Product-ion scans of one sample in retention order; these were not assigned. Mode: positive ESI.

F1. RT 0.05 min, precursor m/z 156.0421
dominant (30-100%)	72.9378; 113.9640; 131.9743; 156.0422
intermediate (5-30%)	74.0971; 74.9382; 90.9484; 108.9584; 115.9644; 130.0632; 133.9747
minor (0-5%)	73.9383; 107.9305; 114.9659; 132.9589; 132.9770; 135.8716; 152.9736

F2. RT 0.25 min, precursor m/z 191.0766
dominant (30-100%)	191.0766
intermediate (5-30%)	62.9825; 173.0298
minor (0-5%)	71.9828; 134.0191; 174.0137; 174.0331; 174.9977

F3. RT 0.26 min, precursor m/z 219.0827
dominant (30-100%)	82.9455; 159.0504; 177.0611; 219.0829
intermediate (5-30%)	62.9825; 86.9935; 90.9771
minor (0-5%)	80.9483; 87.9776; 202.0564; 203.0400

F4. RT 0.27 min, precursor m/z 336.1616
dominant (30-100%)	140.0682; 160.0347; 162.0502
intermediate (5-30%)	80.9484; 82.9455; 90.9772; 104.9927; 150.0139; 159.0506; 164.9308; 177.0613; 184.0944; 219.0829; 220.0672
minor (0-5%)	74.0971; 98.9195; 150.9981; 161.0381; 164.0298; 176.0409; 220.0858; 285.9186

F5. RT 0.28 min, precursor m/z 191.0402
dominant (30-100%)	191.0403
intermediate (5-30%)	62.9825; 173.0298
minor (0-5%)	84.0812; 132.9874; 134.0189; 174.0138; 174.0326; 174.9977

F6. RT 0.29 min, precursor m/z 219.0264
dominant (30-100%)	82.9455; 159.0505; 177.0612
intermediate (5-30%)	62.9825; 84.0814; 86.9936; 87.9776; 90.9772; 162.0502; 203.0401
minor (0-5%)	129.1025; 160.0537; 202.0563

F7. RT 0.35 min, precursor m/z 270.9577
dominant (30-100%)	80.9485; 214.0062
intermediate (5-30%)	62.9825; 96.9223; 138.0223; 212.9749; 212.9994; 234.9812
minor (0-5%)	82.9457; 97.0291; 126.0225; 181.9912; 241.1004; 252.0526; 253.0676

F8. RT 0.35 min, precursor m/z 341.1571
dominant (30-100%)	112.0509; 226.0447
intermediate (5-30%)	62.9825; 135.0042; 150.0138; 150.9982; 154.9686; 162.0761; 164.0294; 164.9180; 164.9323; 169.9854; 194.0218; 194.9625; 212.9723; 224.9756; 238.9527; 280.9655
minor (0-5%)	101.0604

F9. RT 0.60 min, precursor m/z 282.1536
dominant (30-100%)	222.1213; 282.1540
intermediate (5-30%)	179.1154; 223.1261

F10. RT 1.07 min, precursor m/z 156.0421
dominant (30-100%)	113.9639; 156.0421
intermediate (5-30%)	72.9377; 74.0971; 90.9484; 110.0715; 115.9647; 130.0629; 131.9743
minor (0-5%)	56.9658; 73.9385; 74.9193; 74.9383; 87.0314; 97.0711; 108.9586; 114.9649; 128.1281; 132.9760; 133.9747

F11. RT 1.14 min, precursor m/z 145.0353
dominant (30-100%)	122.0195
intermediate (5-30%)	84.9602; 97.0081; 118.0653
minor (0-5%)	99.0445; 102.9709; 145.0353

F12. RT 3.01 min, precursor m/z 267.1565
dominant (30-100%)	267.1559
intermediate (5-30%)	169.8873; 188.8733; 190.2311; 256.2931

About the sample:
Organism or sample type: Rattus norvegicus
Acquired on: Q Exactive
Treatment: control diet
Latitude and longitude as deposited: 42.06 N, 87.67 W
Sleep: ad libitum
Material: blood plasma
Extract: methanol-water methanol-water (4:1)
Time: time point 4
Strain: Sprague Dawley
Method: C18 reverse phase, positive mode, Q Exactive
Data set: ONR Primary - Stool and Plasma
Tags: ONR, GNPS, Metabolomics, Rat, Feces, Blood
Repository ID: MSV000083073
